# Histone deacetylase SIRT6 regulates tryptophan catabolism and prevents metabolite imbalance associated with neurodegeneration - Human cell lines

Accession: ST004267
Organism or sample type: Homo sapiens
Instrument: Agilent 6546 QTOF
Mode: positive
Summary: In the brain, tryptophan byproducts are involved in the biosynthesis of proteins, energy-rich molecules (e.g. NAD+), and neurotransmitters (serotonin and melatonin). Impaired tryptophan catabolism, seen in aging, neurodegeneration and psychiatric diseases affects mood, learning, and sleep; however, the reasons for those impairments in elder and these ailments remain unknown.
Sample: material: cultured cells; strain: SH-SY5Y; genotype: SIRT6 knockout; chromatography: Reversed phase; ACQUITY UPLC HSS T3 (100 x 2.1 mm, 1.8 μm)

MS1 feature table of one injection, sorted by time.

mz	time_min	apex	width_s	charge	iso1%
883.698	16.53	8.7e4	107	1	56
373.270	16.53	2.4e4	6	-	-
909.714	16.55	9.2e4	107	1	59
270.221	16.55	5.2e4	6	-	-
927.720	16.55	2.3e4	119	1	72
757.557	16.57	2.0e4	164	-	-
158.964	16.62	2.1e4	88	-	-
391.284	16.64	1.1e5	9	1	32
436.341	16.64	1.1e5	9	1	32
803.542	16.64	3.0e4	6	1	56
429.239	16.66	3.1e4	9	-	-
464.373	16.66	2.1e4	9	1	42
432.440	16.66	1.9e4	23	-	-
404.409	16.68	3.6e4	18	-	-
167.013	16.68	2.3e4	9	-	-
925.698	16.68	1.9e4	124	-	-
135.003	16.70	2.1e4	159	-	-
905.719	16.70	2.0e4	143	-	-
464.430	16.76	7.6e4	8	1	29
804.603	16.76	2.9e4	21	-	-
457.328	16.76	2.8e4	8	1	31
416.373	16.80	4.1e4	8	1	31
371.315	16.80	2.9e4	8	-	-
765.532	16.80	2.3e4	21	-	-
778.616	16.82	2.4e4	165	-	-
716.550	16.85	6.8e4	21	1	44
938.748	16.85	3.7e4	109	-	-
877.657	16.87	3.5e4	21	1	56
672.525	16.89	1.1e5	21	1	44
872.702	16.89	7.3e4	20	1	53
677.480	16.89	7.1e4	21	1	41
629.502	16.93	6.3e4	21	-	-
284.910	16.93	3.3e4	65	-	-
649.429	16.93	2.0e4	20	-	-
605.402	16.95	3.3e4	24	1	33
519.437	16.95	2.2e4	105	-	-
129.987	16.97	5.9e4	88	-	-
561.375	16.99	3.7e4	20	1	36
809.558	16.99	1.9e4	23	-	-
325.271	17.01	8.1e4	20	1	18
517.349	17.01	4.5e4	20	1	32
473.323	17.01	3.5e4	21	1	28
391.341	17.01	3.1e4	21	-	-
364.342	17.03	1.4e5	25	1	24
429.297	17.03	3.4e4	21	1	29
385.271	17.03	2.4e4	15	-	-
347.315	17.05	2.1e4	23	-	-
721.506	17.08	4.4e4	21	-	-
397.328	17.14	1.6e5	9	1	28
633.454	17.16	1.1e5	21	1	43
420.404	17.16	1.0e5	14	1	29
103.131	17.18	3.6e4	24	-	-
448.435	17.18	2.1e4	20	-	-
171.185	17.20	9.1e4	24	-	-
464.430	17.24	4.8e4	11	1	33
508.456	17.24	4.0e4	13	1	33
156.138	17.26	2.5e4	21	-	-
438.404	17.26	2.0e4	24	-	-
186.221	17.28	9.5e4	183	1	15
304.299	17.28	5.2e4	39	1	28
822.641	17.28	2.6e4	174	-	-
940.669	17.28	2.3e4	153	-	-
116.107	17.31	1.1e5	14	1	7
199.126	17.31	2.6e4	13	-	-
118.123	17.31	2.3e4	13	-	-
123.092	17.33	3.2e4	35	-	-
332.331	17.33	2.8e4	20	-	-
104.107	17.35	5.2e4	13	-	-
100.112	17.35	3.4e4	16	-	-
850.672	17.35	3.3e4	158	1	59
103.955	17.37	3.8e4	14	-	-
113.107	17.37	3.1e4	14	-	-
544.456	17.39	3.4e4	18	1	44
284.331	17.41	1.1e5	14	1	27
113.071	17.41	5.3e4	8	-	-
88.076	17.41	2.3e4	6	-	-
906.774	17.43	1.6e5	13	1	61
378.357	17.43	1.4e5	15	1	25
934.803	17.43	1.0e5	13	1	58
960.820	17.43	8.8e4	14	1	62
958.805	17.43	6.3e4	13	1	65
480.403	17.43	6.2e4	6	-	-
306.169	17.43	5.7e4	16	-	-
950.800	17.43	4.9e4	10	-	-
542.513	17.43	4.6e4	14	1	32
616.441	17.43	4.3e4	8	-	-
610.623	17.43	4.0e4	14	1	44
951.823	17.43	3.7e4	8	1	79
904.758	17.43	3.1e4	15	1	63
948.785	17.43	2.9e4	11	1	67
978.830	17.43	2.9e4	11	1	59
478.446	17.43	2.6e4	6	-	-
875.617	17.43	2.4e4	9	-	-
806.647	17.43	2.3e4	29	1	61
808.663	17.43	2.2e4	13	-	-
922.769	17.43	2.1e4	11	-	-
656.581	17.43	2.1e4	10	-	-
850.746	17.43	2.0e4	10	-	-
510.436	17.45	1.5e5	11	1	33
554.462	17.45	1.0e5	10	1	36
612.503	17.45	9.0e4	10	1	36
240.180	17.45	8.0e4	13	-	-
652.634	17.45	6.3e4	6	1	45
656.530	17.45	4.8e4	10	1	44
698.592	17.45	4.0e4	11	1	55
794.652	17.45	4.0e4	10	1	53
726.625	17.45	3.9e4	13	1	51
780.634	17.45	3.7e4	14	-	-
230.248	17.45	3.6e4	9	-	-
150.112	17.45	3.5e4	8	-	-
621.435	17.45	3.5e4	8	-	-
925.815	17.45	3.4e4	9	1	58
712.607	17.45	3.4e4	11	1	56
976.815	17.45	3.3e4	11	1	78
866.777	17.45	3.0e4	10	1	58
770.648	17.45	3.0e4	10	1	65
686.543	17.45	3.0e4	10	1	46
624.602	17.45	2.9e4	6	-	-
753.635	17.45	2.9e4	10	1	73
801.688	17.45	2.7e4	8	-	-
724.612	17.45	2.7e4	11	1	52
328.232	17.45	2.7e4	10	-	-
740.627	17.45	2.7e4	11	1	50
794.681	17.45	2.6e4	8	1	66
810.679	17.45	2.6e4	10	1	57
864.762	17.45	2.6e4	13	1	59
372.258	17.45	2.5e4	9	-	-
876.763	17.45	2.5e4	9	-	-
738.620	17.45	2.5e4	11	-	-
738.659	17.45	2.5e4	10	-	-
444.307	17.45	2.4e4	16	-	-
682.597	17.45	2.3e4	11	-	-
114.066	17.45	2.3e4	9	-	-
533.382	17.45	2.3e4	8	-	-
888.762	17.45	2.3e4	9	-	-
740.673	17.45	2.3e4	11	-	-
980.844	17.45	2.2e4	10	-	-
862.747	17.45	2.2e4	13	1	68
892.793	17.45	2.2e4	11	-	-
203.949	17.45	2.1e4	5	-	-
736.607	17.45	2.1e4	11	-	-
918.686	17.45	2.0e4	20	-	-
744.581	17.45	1.9e4	10	-	-
946.770	17.45	1.9e4	13	1	70
822.677	17.45	1.9e4	13	-	-
920.782	17.45	1.9e4	11	-	-
824.729	17.45	1.9e4	9	-	-
836.578	17.47	1.5e5	5	1	56
568.477	17.47	1.5e5	10	1	38
765.661	17.47	1.4e5	8	1	55
762.563	17.47	1.3e5	5	1	44
746.568	17.47	1.2e5	8	1	47
748.583	17.47	1.1e5	6	1	45
964.852	17.47	9.6e4	10	1	65
132.077	17.47	9.4e4	8	-	-
566.550	17.47	9.2e4	11	1	41
104.024	17.47	8.9e4	5	-	-
813.683	17.47	8.9e4	8	1	68
873.749	17.47	8.8e4	8	1	62
229.022	17.47	8.4e4	5	-	-
684.627	17.47	8.4e4	8	1	48
734.568	17.47	8.3e4	8	1	43
760.583	17.47	8.2e4	8	1	51
266.093	17.47	8.0e4	5	-	-
598.488	17.47	7.9e4	10	1	32
768.566	17.47	7.8e4	5	1	45
781.664	17.47	7.6e4	9	1	60
720.552	17.47	7.6e4	6	1	47
237.053	17.47	7.5e4	8	-	-
791.678	17.47	7.2e4	6	1	58
845.717	17.47	7.2e4	8	1	60
856.705	17.47	6.8e4	8	1	54
728.602	17.47	6.4e4	10	1	46
756.633	17.47	5.4e4	9	1	53
284.206	17.47	5.4e4	13	-	-
820.656	17.47	5.3e4	6	1	57
642.514	17.47	5.3e4	9	1	37
933.600	17.47	5.0e4	6	1	64
907.582	17.47	4.8e4	6	1	62
846.670	17.47	4.8e4	6	1	55
806.589	17.47	4.7e4	5	1	77
759.636	17.47	4.7e4	8	1	70
773.659	17.47	4.6e4	8	1	54
963.745	17.47	4.5e4	8	1	73
710.643	17.47	4.3e4	8	1	59
910.804	17.47	4.3e4	13	1	61
776.543	17.47	4.0e4	5	-	-
147.076	17.47	3.9e4	19	-	-
808.603	17.47	3.9e4	5	-	-
665.460	17.47	3.8e4	8	-	-
835.616	17.47	3.7e4	6	-	-
774.597	17.47	3.6e4	9	-	-
744.554	17.47	3.4e4	9	1	50
812.578	17.47	3.3e4	5	-	-
746.602	17.47	3.2e4	9	-	-
784.664	17.47	3.2e4	9	1	58
700.559	17.47	3.0e4	11	-	-
196.154	17.47	2.9e4	11	-	-
718.537	17.47	2.9e4	11	1	47
796.663	17.47	2.8e4	11	1	65
650.642	17.47	2.7e4	10	-	-
731.604	17.47	2.6e4	8	-	-
787.664	17.47	2.5e4	8	-	-
991.776	17.47	2.4e4	5	-	-
639.638	17.47	2.4e4	10	-	-
546.435	17.47	2.3e4	5	-	-
840.607	17.47	2.3e4	5	-	-
739.621	17.47	2.3e4	11	-	-
814.631	17.47	2.2e4	8	-	-
489.356	17.47	2.2e4	6	-	-
859.730	17.47	2.2e4	5	1	75
730.566	17.47	2.1e4	11	-	-
798.598	17.47	2.1e4	5	-	-
800.660	17.47	2.0e4	18	-	-
137.071	17.47	2.0e4	11	-	-
792.554	17.47	2.0e4	10	-	-
674.483	17.47	1.9e4	5	-	-
792.627	17.47	1.9e4	9	-	-
818.625	17.47	1.9e4	6	-	-
714.588	17.47	1.9e4	6	-	-
932.621	17.49	4.0e4	5	-	-
348.347	17.49	2.7e4	13	-	-
771.495	17.49	2.6e4	29	1	55
764.636	17.49	2.5e4	10	-	-
488.394	17.49	2.0e4	13	-	-
312.362	17.51	1.3e5	8	1	26
143.154	17.51	8.5e4	18	-	-
270.315	17.51	7.4e4	6	-	-
166.086	17.51	6.9e4	5	-	-
836.542	17.51	5.7e4	9	1	56
116.071	17.51	5.5e4	5	-	-
828.678	17.51	5.1e4	16	1	46
258.279	17.51	4.1e4	5	-	-
194.117	17.51	2.6e4	16	-	-
112.050	17.53	7.6e4	4	-	-
177.134	17.53	7.3e4	5	-	-
72.081	17.53	5.3e4	5	-	-
858.524	17.53	4.8e4	20	-	-
103.955	17.53	2.6e4	8	-	-
457.349	17.56	1.5e5	11	1	29
889.746	17.56	9.8e4	8	-	-
915.761	17.56	9.6e4	6	1	61
905.719	17.56	8.6e4	5	1	64
931.735	17.56	8.5e4	5	1	60
184.985	17.56	7.8e4	8	-	-
186.981	17.56	3.0e4	6	-	-
517.350	17.56	2.9e4	5	-	-
941.778	17.56	2.2e4	5	-	-
402.357	17.56	2.1e4	9	-	-
883.698	17.56	2.0e4	14	-	-
90.507	17.56	2.0e4	5	-	-
79.990	17.58	1.4e5	10	-	-
413.323	17.58	1.2e5	9	1	27
443.334	17.58	1.2e5	10	1	29
501.375	17.58	9.5e4	10	1	30
399.308	17.58	8.6e4	10	1	28
369.297	17.58	8.3e4	9	1	23
429.318	17.58	5.9e4	10	1	26
355.281	17.58	5.7e4	9	1	21
473.344	17.58	4.8e4	10	1	23
217.104	17.58	4.5e4	16	-	-
185.115	17.58	4.3e4	9	-	-
232.896	17.58	4.0e4	5	-	-
589.428	17.58	4.0e4	9	1	32
385.292	17.58	4.0e4	10	1	24
96.922	17.58	3.8e4	5	-	-
849.605	17.58	3.3e4	6	1	54
925.689	17.58	3.2e4	5	-	-
261.130	17.58	3.0e4	16	-	-
899.672	17.58	2.9e4	5	-	-
445.313	17.58	2.6e4	18	1	29
385.271	17.58	2.5e4	5	-	-
429.297	17.58	2.3e4	5	-	-
561.395	17.58	2.3e4	10	-	-
503.334	17.58	2.3e4	5	-	-
473.323	17.58	2.1e4	5	-	-
547.360	17.58	2.1e4	5	-	-
341.266	17.58	1.9e4	16	-	-
591.386	17.58	1.9e4	6	-	-
106.950	17.60	1.3e5	9	-	-
487.360	17.60	8.2e4	10	1	30
173.201	17.60	6.9e4	5	-	-
531.386	17.60	6.0e4	9	1	30
545.402	17.60	5.7e4	9	1	35
833.631	17.60	5.4e4	9	1	51
575.412	17.60	4.5e4	9	1	32
401.287	17.60	4.4e4	18	1	26
517.370	17.60	3.3e4	10	1	31
357.261	17.60	3.3e4	16	-	-
173.078	17.60	2.6e4	16	-	-
619.438	17.60	2.5e4	9	1	42
633.454	17.60	2.3e4	10	1	39
663.464	17.60	1.9e4	9	1	40
201.232	17.62	2.2e4	6	-	-
931.527	17.64	1.4e5	8	1	53
566.888	17.64	1.0e5	6	-	-
216.922	17.64	9.6e4	8	-	-
80.948	17.64	9.5e4	10	-	-
702.863	17.64	9.3e4	6	-	-
634.875	17.64	8.7e4	6	-	-
242.925	17.64	8.4e4	9	-	-
770.850	17.64	7.3e4	6	-	-
65.013	17.64	7.1e4	10	-	-
838.837	17.64	6.3e4	6	-	-
162.907	17.64	5.3e4	6	-	-
906.824	17.64	5.1e4	6	-	-
148.935	17.64	5.0e4	8	-	-
352.897	17.64	4.3e4	8	-	-
974.812	17.64	4.1e4	5	-	-
284.910	17.64	3.9e4	9	-	-
174.938	17.64	3.9e4	9	-	-
556.859	17.64	3.4e4	6	-	-
624.846	17.64	3.3e4	6	-	-
218.920	17.64	3.3e4	8	-	-
326.877	17.64	3.1e4	5	-	-
760.821	17.64	3.1e4	5	-	-
692.834	17.64	3.0e4	6	-	-
82.945	17.64	2.9e4	10	-	-
65.025	17.64	2.3e4	9	-	-
896.796	17.64	2.2e4	5	-	-
230.894	17.64	2.2e4	5	-	-
279.229	17.64	2.2e4	9	-	-
190.901	17.64	2.2e4	5	-	-
828.808	17.64	2.2e4	5	-	-
881.510	17.64	2.2e4	14	1	47
121.974	17.64	2.1e4	10	-	-
257.147	17.64	2.1e4	9	-	-
582.862	17.64	2.0e4	8	-	-
964.782	17.64	1.9e4	5	-	-
462.853	17.64	1.9e4	6	-	-
430.913	17.66	1.6e5	6	-	-
498.900	17.66	1.4e5	6	-	-
284.331	17.66	1.1e5	5	-	-
909.545	17.66	1.1e5	13	1	58
420.885	17.66	4.6e4	8	-	-
488.872	17.66	4.3e4	8	-	-
378.900	17.66	3.8e4	8	-	-
310.912	17.66	3.2e4	8	-	-
446.887	17.66	3.0e4	8	-	-
514.874	17.66	2.6e4	8	-	-
298.346	17.68	1.6e5	5	1	26
312.362	17.68	7.3e4	5	-	-
59.060	17.68	7.0e4	9	-	-
270.315	17.68	4.8e4	5	-	-
119.090	17.68	4.1e4	10	-	-
272.258	17.68	3.0e4	5	-	-
856.503	17.68	2.5e4	10	1	46
880.506	17.68	2.3e4	16	-	-
294.240	17.68	2.1e4	5	-	-
826.571	17.70	1.3e5	6	1	48
800.555	17.70	1.3e5	6	1	49
878.585	17.70	1.1e5	6	1	48
852.569	17.70	1.1e5	6	1	51
835.665	17.70	8.4e4	8	1	60
904.590	17.70	5.3e4	11	1	52
834.522	17.70	5.3e4	11	1	44
828.675	17.70	5.0e4	10	1	51
408.368	17.70	4.5e4	9	-	-
482.404	17.70	4.4e4	9	1	31
496.420	17.70	4.2e4	10	1	35
452.394	17.70	4.2e4	10	-	-
526.430	17.70	3.9e4	9	1	32
394.352	17.70	3.7e4	10	1	27
540.446	17.70	3.6e4	10	1	33
438.378	17.70	3.5e4	9	-	-
859.528	17.70	3.1e4	19	1	46
570.457	17.70	3.0e4	9	1	31
797.588	17.70	2.7e4	8	1	47
512.415	17.70	2.5e4	9	1	27
468.389	17.70	2.4e4	15	-	-
424.363	17.70	2.1e4	11	1	34
614.483	17.70	2.0e4	9	1	46
809.649	17.70	1.9e4	8	-	-
812.540	17.72	1.3e5	10	1	44
146.980	17.72	1.3e5	10	-	-
120.065	17.72	6.4e4	10	-	-
781.619	17.72	4.6e4	8	1	50
782.565	17.72	4.6e4	8	1	56
756.550	17.72	4.2e4	8	1	58
753.587	17.72	2.5e4	8	1	58
768.586	17.72	2.4e4	8	1	57
103.955	17.72	2.4e4	9	-	-
481.284	17.72	2.1e4	10	-	-
758.588	17.72	1.9e4	9	1	57
827.660	17.72	1.8e4	9	-	-
330.073	17.74	9.7e4	6	1	13
836.542	17.74	9.5e4	13	1	57
616.563	17.74	4.7e4	9	1	43
173.201	17.74	3.8e4	6	-	-
76.039	17.74	2.9e4	8	-	-
850.672	17.74	2.7e4	9	1	59
169.058	17.74	2.7e4	5	-	-
504.359	17.74	2.4e4	9	1	40
750.585	17.74	2.4e4	10	1	44
822.642	17.74	2.2e4	9	1	54
588.532	17.74	2.0e4	10	1	51
145.170	17.76	1.4e5	6	1	8
223.988	17.76	1.4e5	10	1	18
148.060	17.76	1.1e5	11	1	7
124.087	17.76	7.9e4	11	-	-
